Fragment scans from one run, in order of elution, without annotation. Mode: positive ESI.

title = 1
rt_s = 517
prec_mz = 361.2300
106.9128,3
149.0604,5
219.1378,6
276.1773,5
277.1813,8
303.1898,32
304.1924,100
304.3013,9
305.1949,58
345.2318,9

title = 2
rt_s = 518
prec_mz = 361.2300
260.2499,3
303.3027,30
304.3181,100
305.3287,33
329.3719,4
342.4243,4
343.3459,26
344.3701,4

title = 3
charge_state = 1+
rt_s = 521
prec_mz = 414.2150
195.2475,15
312.3235,21
313.2981,17
340.3121,20
351.3650,58
354.3757,21
369.3500,47
382.4074,21
395.4798,33
397.3771,100

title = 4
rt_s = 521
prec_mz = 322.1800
149.1630,6
248.2867,19
250.3143,22
259.2932,6
265.2786,8
266.2570,33
286.2689,6
290.3489,36
304.3393,100
305.2597,16

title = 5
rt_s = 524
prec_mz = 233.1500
135.0805,54
149.0598,33
149.0962,5
175.1118,5
177.0910,6
187.1117,8
191.1068,6
205.1223,20
215.1431,23
233.1536,100

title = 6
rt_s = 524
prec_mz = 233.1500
135.1121,100
135.9725,3
149.1857,71
175.0858,18
177.2118,19
187.1713,17
205.2334,55
216.2521,3

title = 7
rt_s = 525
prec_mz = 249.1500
109.1332,3
123.1604,3
127.1179,100
132.1435,4
135.1687,7
149.1954,28
167.1833,6
175.1965,7
207.1894,7
217.1751,13

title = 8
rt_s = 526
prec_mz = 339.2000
217.1949,7
279.2523,11
281.3202,18
283.2455,11
293.3085,17
307.2680,8
311.3629,5
320.3712,6
321.3144,100
322.2502,55

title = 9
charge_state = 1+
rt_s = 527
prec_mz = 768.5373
191.1736,29
265.1370,17
566.8517,17
583.3146,22
671.0272,22
692.6327,39
709.6443,18
733.8064,31
750.6178,100
751.7994,66

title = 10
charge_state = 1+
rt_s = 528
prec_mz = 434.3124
185.2252,10
322.3696,8
332.3884,10
334.8658,60
376.3506,100
377.3824,11
389.4319,10
406.2271,10
416.4232,49
417.3994,20

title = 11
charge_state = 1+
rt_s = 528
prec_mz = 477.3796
209.2208,25
364.3982,19
376.3644,100
377.3720,58
378.3221,18
390.4711,19
419.5065,6
432.3953,11
459.4375,26
460.4097,9

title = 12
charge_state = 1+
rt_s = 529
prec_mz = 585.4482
138.1253,25
153.1926,5
210.2326,100
210.9502,12
525.4131,3
567.5512,3

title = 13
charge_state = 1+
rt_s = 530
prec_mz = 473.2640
370.3633,19
374.3915,100
409.4398,17
413.4105,23
417.4600,17
426.4639,26
441.2440,19
454.5042,38
455.4388,83
456.3341,33

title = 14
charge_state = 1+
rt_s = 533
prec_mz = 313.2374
99.1095,100
171.1679,73
183.1734,10
257.3045,16
271.0308,10
277.3272,42
281.3488,12
283.3214,56
284.2528,12
285.2988,14

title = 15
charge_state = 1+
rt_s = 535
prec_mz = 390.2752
288.3320,6
292.2398,24
293.2307,12
306.3160,56
307.3311,19
308.3004,13
345.3685,9
371.4074,19
372.3835,100
373.3430,15

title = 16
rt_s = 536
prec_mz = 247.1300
149.0597,12
173.0961,15
177.0909,15
191.1067,12
201.1273,100
203.1430,11
219.1379,34
229.1223,21
229.1587,12
247.1330,85

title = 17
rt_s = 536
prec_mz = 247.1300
173.1712,6
177.1435,14
189.1870,7
191.1734,12
201.1859,100
201.8152,11
203.2586,13
205.1396,13
219.2063,65
229.2213,71

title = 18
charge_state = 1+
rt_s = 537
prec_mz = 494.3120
209.2399,7
381.4031,9
382.3509,5
436.5265,3
475.7532,4
477.4257,100

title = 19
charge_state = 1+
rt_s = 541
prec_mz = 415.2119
119.1306,100
120.0999,34
127.1421,8
133.1299,6
295.2537,24
296.2610,14
353.4349,6
397.4641,6
398.4708,11
399.4066,5

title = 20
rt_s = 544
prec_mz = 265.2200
123.1113,22
127.1167,15
149.1668,9
151.1323,22
189.1932,19
207.2139,12
219.1872,10
229.2846,22
247.2149,100
247.8956,8

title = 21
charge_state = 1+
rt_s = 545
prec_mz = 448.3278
346.3567,15
374.4286,19
375.4252,21
385.3969,47
390.4104,56
402.4731,12
403.4023,38
429.4864,14
430.4492,100
431.4308,26

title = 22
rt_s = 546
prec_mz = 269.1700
123.1644,8
153.1223,8
167.1791,7
193.2331,9
195.1720,65
195.9503,6
213.1857,7
223.2495,9
237.1980,33
251.3167,100

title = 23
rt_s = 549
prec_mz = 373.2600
164.0351,6
225.1643,10
299.3506,12
302.1650,8
313.3105,8
317.3271,27
341.2877,13
355.3392,100
356.4092,98
359.3995,14

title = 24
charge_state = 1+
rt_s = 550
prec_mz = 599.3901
138.1126,19
210.2207,81
216.1976,47
224.2730,11
298.2881,100
302.2724,23
385.3793,92
416.3503,53
467.4954,82
581.5726,17

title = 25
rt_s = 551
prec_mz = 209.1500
113.1479,4
135.1054,10
153.1775,23
165.1942,8
191.2307,100
191.8987,11

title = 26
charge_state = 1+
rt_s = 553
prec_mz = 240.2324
113.0692,30
143.1717,28
156.1734,56
162.1944,17
170.1879,24
184.1505,100
196.1665,34
208.0179,33
221.1781,24
224.0741,50

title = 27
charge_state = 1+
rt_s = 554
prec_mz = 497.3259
384.4006,20
385.4254,10
410.3695,100
437.4104,14
439.4311,27
452.4294,12
465.3992,14
478.5048,18
479.4629,57
480.4315,16

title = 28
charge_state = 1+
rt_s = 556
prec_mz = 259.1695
93.0906,10
135.1247,11
137.1812,87
149.1303,34
165.1655,13
189.1935,11
215.2442,58
217.2664,84
222.9684,10
241.2440,100

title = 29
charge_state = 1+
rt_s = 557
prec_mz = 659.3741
519.5710,16
520.5921,19
543.5370,14
546.6091,56
547.5518,81
599.5920,36
627.5565,19
640.6149,19
641.6226,100
642.5872,16

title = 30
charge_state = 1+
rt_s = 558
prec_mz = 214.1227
130.1482,4
140.1711,5
153.1408,50
156.1862,6
157.1781,11
158.1812,32
170.9030,4
173.0051,4
182.2162,4
196.2492,100

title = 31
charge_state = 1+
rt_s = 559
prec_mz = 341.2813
132.1716,89
265.3253,6
267.3158,8
273.3076,21
281.2272,16
285.3308,7
295.3275,10
310.0628,30
323.3400,100
324.3936,7

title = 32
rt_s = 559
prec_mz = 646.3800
201.1619,5
401.3087,11
506.5613,7
507.5700,24
529.4097,20
533.5866,18
534.5802,95
583.5907,4
600.6447,4
601.5231,100

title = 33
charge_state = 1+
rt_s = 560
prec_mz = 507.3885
140.1070,3
241.1406,15
353.2658,16
395.2637,70
507.3886,100

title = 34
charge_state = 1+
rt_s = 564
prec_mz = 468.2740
384.3372,14
405.4126,17
407.4024,17
408.3533,16
410.3694,41
411.3804,19
423.3818,35
449.4707,48
450.4252,100
451.3864,37

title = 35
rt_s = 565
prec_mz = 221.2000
133.1662,5
137.1261,3
138.1718,4
149.1533,8
151.0918,6
163.1856,19
165.1950,15
179.0910,11
193.2332,6
203.1998,100

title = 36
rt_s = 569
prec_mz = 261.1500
163.2044,5
187.2161,5
191.2129,3
205.1010,15
215.2259,29
219.2785,9
242.2465,3
243.2788,100
243.9684,17

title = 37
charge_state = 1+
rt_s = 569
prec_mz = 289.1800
121.1014,14
135.0805,19
137.0961,15
149.0598,100
171.1128,13
187.1115,13
189.0910,23
229.1587,16
243.1745,15
271.1691,19

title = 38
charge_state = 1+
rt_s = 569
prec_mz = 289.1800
149.1277,13
151.1540,7
167.1866,7
189.2354,6
229.2817,13
231.2894,12
233.2567,9
245.2997,7
261.3149,12
271.3123,100

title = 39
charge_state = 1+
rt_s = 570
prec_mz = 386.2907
207.1991,10
255.2471,53
323.2576,100
326.2889,3
340.1377,7
341.2997,46
351.3788,12
354.3268,7
368.3188,45
369.3586,24

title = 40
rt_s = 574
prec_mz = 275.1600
149.1701,13
153.1386,100
205.1849,6
215.2327,12
217.2159,6
219.2120,19
229.2249,10
233.2561,6
247.2721,11
257.2743,64

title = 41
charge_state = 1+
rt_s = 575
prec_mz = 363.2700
163.1773,11
209.2291,100
209.8797,17
247.2620,12
291.3632,45
303.3495,49
307.3705,14
331.3632,9
345.4079,70
348.4282,26

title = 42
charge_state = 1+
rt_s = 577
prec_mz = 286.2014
100.0754,17
105.0331,8
127.1114,15
149.0596,100
250.1890,14
267.2882,34
268.1692,49
268.2292,11
268.2900,15
269.1740,12

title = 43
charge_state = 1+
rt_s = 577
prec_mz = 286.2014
149.1099,7
229.2068,4
250.2659,4
269.3036,100
270.1448,5

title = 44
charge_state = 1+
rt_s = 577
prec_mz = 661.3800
140.1434,100
141.1468,18
394.3101,4
506.3869,3
521.4347,6
547.4342,15
548.4341,75
549.4404,17
632.5077,13
633.5135,14

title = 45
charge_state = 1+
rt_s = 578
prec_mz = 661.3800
521.5840,25
522.5391,10
547.5666,20
548.5754,100
549.5351,39
601.4593,8
627.6962,10
632.6776,32
633.6846,19
643.6293,15

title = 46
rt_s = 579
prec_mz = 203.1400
134.1077,9
143.0335,100
149.0718,8
159.2064,13
162.0762,28
174.1674,22
175.2061,66
176.0749,8
184.7742,19
188.2386,10

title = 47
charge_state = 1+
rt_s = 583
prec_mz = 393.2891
140.1610,17
374.3991,9
375.3949,21
376.3834,100
377.1084,6

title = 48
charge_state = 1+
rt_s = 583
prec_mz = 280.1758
89.0654,38
145.0901,100
150.9550,32
207.2120,20
222.2565,11
224.2704,6
232.2956,19
234.2841,20
244.3051,7
263.2800,78

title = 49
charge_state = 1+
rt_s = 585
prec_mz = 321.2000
149.1517,7
155.1907,10
247.2433,8
263.3275,10
265.2985,8
275.2914,10
279.2972,6
302.3784,8
303.3364,100
304.1423,14

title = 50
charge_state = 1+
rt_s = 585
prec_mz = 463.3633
376.3973,48
390.4006,16
403.4336,12
405.4879,17
407.2263,100
418.3878,13
431.4869,8
444.4929,8
445.4449,65
446.3138,32

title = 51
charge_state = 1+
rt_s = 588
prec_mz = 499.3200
398.3692,22
411.4709,18
412.3835,100
439.4287,17
441.5185,32
454.4337,24
480.5265,17
481.5031,57
482.4052,25
490.5549,29

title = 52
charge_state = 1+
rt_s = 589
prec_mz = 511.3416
398.4516,6
399.4033,21
410.4013,42
411.4008,12
412.3742,75
451.4146,17
453.5247,100
466.4470,11
479.5123,7
493.5077,30

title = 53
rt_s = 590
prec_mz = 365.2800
126.0545,9
209.2224,6
210.2430,6
262.2855,62
307.3701,45
319.3312,7
321.3603,13
329.4023,8
333.3697,9
347.3385,100

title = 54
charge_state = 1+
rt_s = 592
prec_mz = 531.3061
387.4680,22
418.5155,23
468.5047,15
471.4438,39
473.4519,34
485.5508,16
486.5558,17
499.6085,22
513.5486,100
514.4682,24

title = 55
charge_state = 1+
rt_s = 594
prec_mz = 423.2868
96.1040,34
169.2110,25
321.3213,9
350.3672,100
351.0731,9
365.4031,6
377.4435,39
378.4156,35
405.4512,33
406.4603,6

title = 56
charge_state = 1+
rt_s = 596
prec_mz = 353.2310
251.1987,18
269.1372,100
271.1811,11
277.2536,21
289.3270,9
295.2869,7
307.3145,15
317.3011,9
321.2659,69
335.3284,60

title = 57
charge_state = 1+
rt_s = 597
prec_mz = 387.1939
175.0153,7
176.0185,5
231.0771,5
232.0817,5
276.0710,5
304.1654,7
331.1303,28
332.1337,100
370.2148,4
370.2420,4

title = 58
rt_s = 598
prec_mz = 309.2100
140.1787,7
193.1395,10
249.2906,8
251.2805,9
253.2396,21
263.2997,8
267.2998,7
273.3429,14
277.3310,16
291.2758,100

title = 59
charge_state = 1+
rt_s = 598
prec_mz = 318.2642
149.1932,6
234.2688,6
258.3105,8
262.2510,12
274.2280,8
275.2517,7
286.3114,7
290.3174,11
300.3091,100
301.2607,39

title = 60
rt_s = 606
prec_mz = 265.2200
123.1229,15
137.0932,9
149.1659,41
179.1798,10
181.1230,24
189.2089,11
207.2552,20
219.2287,12
229.2657,14
247.2946,100

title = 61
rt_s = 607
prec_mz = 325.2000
98.1155,10
123.1306,6
137.1109,11
203.1442,6
265.2903,16
269.2144,8
279.3340,10
289.3164,9
306.3693,13
307.3259,100

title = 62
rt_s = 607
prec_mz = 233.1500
111.0443,10
121.0285,4
135.0806,6
149.0599,100
177.0912,5
187.1118,6
191.1068,4
205.1224,21
215.1433,7
233.1536,89

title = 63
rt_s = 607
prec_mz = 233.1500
123.1302,9
135.1744,15
149.1454,86
163.1463,24
177.2299,32
187.1809,17
189.2453,12
191.2089,17
205.2191,48
215.2515,100

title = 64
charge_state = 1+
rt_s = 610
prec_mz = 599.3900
184.2083,54
216.1766,58
298.3080,100
302.3075,29
385.4064,24
459.4515,13
467.5086,46
499.4545,94
554.4111,34
581.5959,16

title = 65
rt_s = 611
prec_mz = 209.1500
123.1666,67
135.1412,43
139.1432,37
149.1367,100
153.1653,83
163.2099,80
167.0662,75
181.2263,65
190.1754,18
192.2273,18

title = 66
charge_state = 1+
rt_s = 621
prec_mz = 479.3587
140.1435,5
163.0518,21
179.0466,15
193.0623,35
308.1969,64
367.0703,5
374.2435,36
392.2539,100
423.1336,49
447.1683,6

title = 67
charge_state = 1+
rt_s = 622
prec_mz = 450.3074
123.0806,4
140.1070,3
140.1436,9
207.1130,4
279.2298,9
308.1970,100
374.2437,37
377.2652,8
392.2543,36

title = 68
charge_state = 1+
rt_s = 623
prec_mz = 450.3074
387.4707,3
392.4471,100
393.6520,6
404.4818,4
405.3880,8
431.4631,4
432.4770,15
433.4800,6

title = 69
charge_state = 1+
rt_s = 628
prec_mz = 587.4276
124.1534,22
195.1627,6
196.2209,100
196.8221,11
392.3883,9
475.5692,6

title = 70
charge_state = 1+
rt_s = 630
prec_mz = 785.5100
392.4034,88
393.4135,95
394.4543,71
672.8630,36
673.8231,32
753.6719,25
767.6200,100
768.6266,79
769.2932,29
777.2378,51

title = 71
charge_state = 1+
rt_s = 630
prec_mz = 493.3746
102.1278,100
103.1310,29
382.2600,4
493.3813,3

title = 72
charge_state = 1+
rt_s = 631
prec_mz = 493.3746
102.1284,51
103.1049,17
380.3864,6
381.3534,49
382.3312,19
392.3743,53
393.3462,100
394.3888,9
476.4359,19
477.4813,7

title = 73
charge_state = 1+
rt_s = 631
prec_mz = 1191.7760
463.7598,54
805.7102,44
836.4891,62
865.4899,78
917.2811,39
1040.7728,48
1078.6407,45
1156.9718,42
1160.5532,61
1173.9996,100

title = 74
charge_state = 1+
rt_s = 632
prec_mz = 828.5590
402.3745,16
546.5917,17
643.7884,72
716.9104,26
741.7190,70
768.6072,28
771.4963,17
792.6895,28
810.7981,100
811.7701,29

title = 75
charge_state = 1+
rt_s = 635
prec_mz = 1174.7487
338.2927,41
870.7494,100
886.8162,47
908.8295,74
943.0145,35
1022.9105,51
1087.9392,62
1100.9108,37
1156.8887,95
1157.6614,57

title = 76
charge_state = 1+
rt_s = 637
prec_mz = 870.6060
583.5804,11
603.4465,11
685.8198,100
686.6246,9
758.6495,22
803.7993,65
835.7043,11
838.5837,11
852.7939,37
853.6486,10

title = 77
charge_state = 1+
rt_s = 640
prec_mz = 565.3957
156.1830,13
174.1845,28
392.4092,100
547.5037,63

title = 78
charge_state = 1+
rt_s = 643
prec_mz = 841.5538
449.4375,38
450.3654,42
553.5183,33
656.8260,100
702.6636,33
729.6328,49
783.8082,35
809.6954,46
823.6390,84
824.6647,38

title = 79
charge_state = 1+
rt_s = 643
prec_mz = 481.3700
392.4689,32
393.4254,100
394.4323,46
463.4933,9

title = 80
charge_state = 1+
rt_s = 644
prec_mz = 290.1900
124.0394,1
149.0598,2
171.1128,1
189.1022,1
206.1289,1
207.1128,9
216.1129,1
234.1238,11
272.1747,2
290.1864,100

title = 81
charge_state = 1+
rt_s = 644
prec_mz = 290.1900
135.0740,5
171.1482,16
189.2394,7
233.2885,7
234.2634,100
258.3087,5
262.3177,8
271.3276,73
272.3074,98
273.2477,29

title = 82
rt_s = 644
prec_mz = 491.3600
100.1123,50
308.1973,27
374.2441,23
379.2679,4
392.2546,100

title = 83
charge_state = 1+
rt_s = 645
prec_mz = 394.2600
208.1159,4
281.1964,7
308.1963,19
309.2002,54
310.2028,100
374.2406,7
375.2459,6
376.2499,65
392.2503,3
394.2602,37

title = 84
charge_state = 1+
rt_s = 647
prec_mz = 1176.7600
504.4057,23
798.5542,20
844.5190,45
888.8849,27
893.0295,55
1008.9078,23
1015.0674,28
1087.0708,30
1106.1082,20
1176.7515,100

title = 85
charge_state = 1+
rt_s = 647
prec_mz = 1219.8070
653.6777,50
785.9885,49
833.0830,71
930.2030,63
931.7264,66
937.5945,50
1105.5496,53
1134.8702,100
1135.7257,50
1161.1021,66

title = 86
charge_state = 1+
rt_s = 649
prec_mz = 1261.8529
1017.4053,73
1077.7997,83
1163.9607,47
1173.6058,48
1177.2167,100
1201.9778,45
1226.1477,46
1244.1644,91
1251.1805,71
1253.1409,49

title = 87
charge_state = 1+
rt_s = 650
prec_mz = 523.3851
132.1346,100
132.8576,7
436.4689,6
447.5486,8
463.4930,20
465.5117,28
478.5087,7
491.5429,15
505.4269,77
506.5283,10

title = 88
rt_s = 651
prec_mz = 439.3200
140.1440,4
149.0597,6
308.1990,5
309.2004,12
310.2034,19
321.2365,3
376.2502,28
393.2568,13
394.2607,100

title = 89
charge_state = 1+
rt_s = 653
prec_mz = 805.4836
199.1688,18
200.1724,13
201.1745,5
374.2391,5
393.3152,8
414.2368,100
432.2365,5
449.2382,5
697.2770,5
787.4744,5

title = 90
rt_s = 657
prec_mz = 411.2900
233.2355,8
337.3887,12
351.3372,18
353.3566,7
365.4355,8
379.4118,10
392.4614,14
393.4058,100
394.4248,18
402.4514,8

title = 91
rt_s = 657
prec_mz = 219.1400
107.0686,5
145.1719,8
149.0916,55
159.1887,13
161.1508,14
173.2239,12
175.1619,10
177.1393,26
191.1422,14
201.1693,100

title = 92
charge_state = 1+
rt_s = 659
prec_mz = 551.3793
142.1893,5
160.1622,11
392.4323,100
533.5709,40

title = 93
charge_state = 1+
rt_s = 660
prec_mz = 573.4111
139.1784,3
182.1771,100
392.3564,28
554.6735,4
555.5351,7
556.5090,4

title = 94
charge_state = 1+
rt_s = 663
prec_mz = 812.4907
120.9661,16
140.1435,3
207.9978,100
605.5493,28
627.5307,9

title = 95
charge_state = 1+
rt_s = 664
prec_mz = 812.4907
208.0627,62
421.5054,15
605.7676,82
627.6840,76
673.9033,17
700.8579,45
714.8540,37
725.6895,100
794.5845,41
795.2384,22

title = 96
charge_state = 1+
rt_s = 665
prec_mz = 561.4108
170.1516,54
392.3805,100
393.4284,4
448.4857,4
449.4383,8
503.5220,4
504.4574,3
532.6436,60
533.6270,28
543.5460,6

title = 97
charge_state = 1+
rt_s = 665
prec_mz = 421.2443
98.0964,4
135.0802,4
140.1435,12
149.0601,8
281.2444,6
291.1938,17
308.2587,4
375.2552,6
376.2599,100
406.2693,4

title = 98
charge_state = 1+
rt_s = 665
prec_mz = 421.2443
319.2916,100
320.3039,7
337.3255,18
363.4280,4
375.3865,10
376.4159,24
402.4717,4
403.4246,21
404.4825,8

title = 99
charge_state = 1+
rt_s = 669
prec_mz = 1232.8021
443.4462,35
644.8605,42
678.4006,52
749.7665,34
920.8014,37
955.2153,37
1134.0752,100
1146.2493,66
1174.8475,40
1205.4867,69

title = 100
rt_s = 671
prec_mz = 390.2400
223.2639,4
306.3599,100
307.3207,21
362.4029,5
372.4172,6

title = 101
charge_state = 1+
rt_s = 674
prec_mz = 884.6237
493.6030,17
745.6984,24
761.7269,21
772.8802,20
797.8693,26
799.9695,15
824.6793,15
849.8280,24
866.7626,37
867.8093,100

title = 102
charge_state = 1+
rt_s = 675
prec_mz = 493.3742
392.3992,100
393.3792,13
394.4516,10
417.4270,3
475.4743,7
476.4658,6

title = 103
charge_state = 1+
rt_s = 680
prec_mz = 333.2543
149.1835,10
211.1817,9
261.3277,3
277.3411,12
287.2818,14
305.2440,5
315.3533,100
316.3528,7

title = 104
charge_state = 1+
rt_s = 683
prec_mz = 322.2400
235.2820,9
236.1906,14
238.2847,12
251.2841,9
262.3285,9
264.3228,19
266.3108,13
303.3767,21
304.3699,100
305.3111,17

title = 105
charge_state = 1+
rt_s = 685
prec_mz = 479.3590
213.1454,14
308.1966,18
325.2710,19
341.2662,8
350.2428,8
367.2690,100
374.2433,10
392.2539,23

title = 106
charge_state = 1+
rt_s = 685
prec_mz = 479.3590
325.3899,8
367.4200,63
392.3976,100
421.4631,5
434.4480,11
461.4564,6

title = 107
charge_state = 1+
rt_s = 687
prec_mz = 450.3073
387.4505,5
392.4088,100
393.4292,8
394.2644,14
404.4639,16
405.4441,24
418.4876,7
431.4298,5
432.5269,25
433.4823,5

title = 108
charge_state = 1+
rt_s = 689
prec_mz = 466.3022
319.2881,29
320.2617,18
337.3019,5
338.2906,3
421.3620,100
422.3530,89
423.0435,3
449.4557,3

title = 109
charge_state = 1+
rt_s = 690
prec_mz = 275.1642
105.0700,37
107.0856,24
133.0761,14
149.0597,18
153.0911,46
169.0317,20
215.1430,19
229.1586,100
257.1534,65
275.1616,65

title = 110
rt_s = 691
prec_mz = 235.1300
113.0993,39
135.0807,100
149.0781,7
161.2094,6
165.1828,8
167.1273,15
175.1815,30
189.1599,7
199.2491,6
217.2294,52

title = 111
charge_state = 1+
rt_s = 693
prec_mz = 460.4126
140.1312,8
321.3765,30
347.4114,7
348.4103,100
349.0349,6
404.3987,4
442.3612,3

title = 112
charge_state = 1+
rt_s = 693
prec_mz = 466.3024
235.1189,17
236.1265,7
253.1290,4
291.1941,100
319.1765,32
320.1843,10
337.1869,73
375.2515,50
421.2457,6

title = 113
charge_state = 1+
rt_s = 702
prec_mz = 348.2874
149.1597,8
209.1901,12
235.2725,26
236.2072,7
275.3067,13
285.2477,10
288.3441,17
289.2995,24
330.3594,100
331.3529,49

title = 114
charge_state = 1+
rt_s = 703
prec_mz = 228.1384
135.1561,6
137.1292,6
142.1334,7
172.1975,6
183.2375,8
193.2316,97
209.2298,32
210.2104,67
211.2342,100
212.0050,5

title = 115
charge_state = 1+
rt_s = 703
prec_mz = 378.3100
140.1362,5
251.2920,7
333.4113,100
334.3392,6
359.4433,6
360.4357,22
361.4115,6

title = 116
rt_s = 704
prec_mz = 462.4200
140.1744,100
141.1752,68
141.9485,7
351.3904,14
443.8878,4
444.5312,11

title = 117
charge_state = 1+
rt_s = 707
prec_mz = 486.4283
140.1190,9
347.4171,28
373.4411,7
374.4242,100
375.3757,7
423.3221,12
441.2498,12
451.4396,8
468.4138,21
469.4216,17

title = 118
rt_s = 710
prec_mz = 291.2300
149.1045,10
169.2037,30
193.1301,10
221.2682,44
231.2810,7
235.1892,12
245.2667,16
255.3092,6
272.3286,9
273.3157,100

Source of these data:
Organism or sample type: Homo sapiens
Acquired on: LTQ Orbitrap Velos
Study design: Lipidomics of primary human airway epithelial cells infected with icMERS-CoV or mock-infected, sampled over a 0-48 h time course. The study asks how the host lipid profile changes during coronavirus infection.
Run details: method: lipidomics LC-MS/MS positive mode, HSS T3 column, LTQ Orbitrap Velos; material: primary human airway epithelial cells; treatment: icMERS-CoV infection; time: 12 h
Dataset: Primary human airway epithelial cells lipidome response to an icMERS coronavirus MHAE003
MassIVE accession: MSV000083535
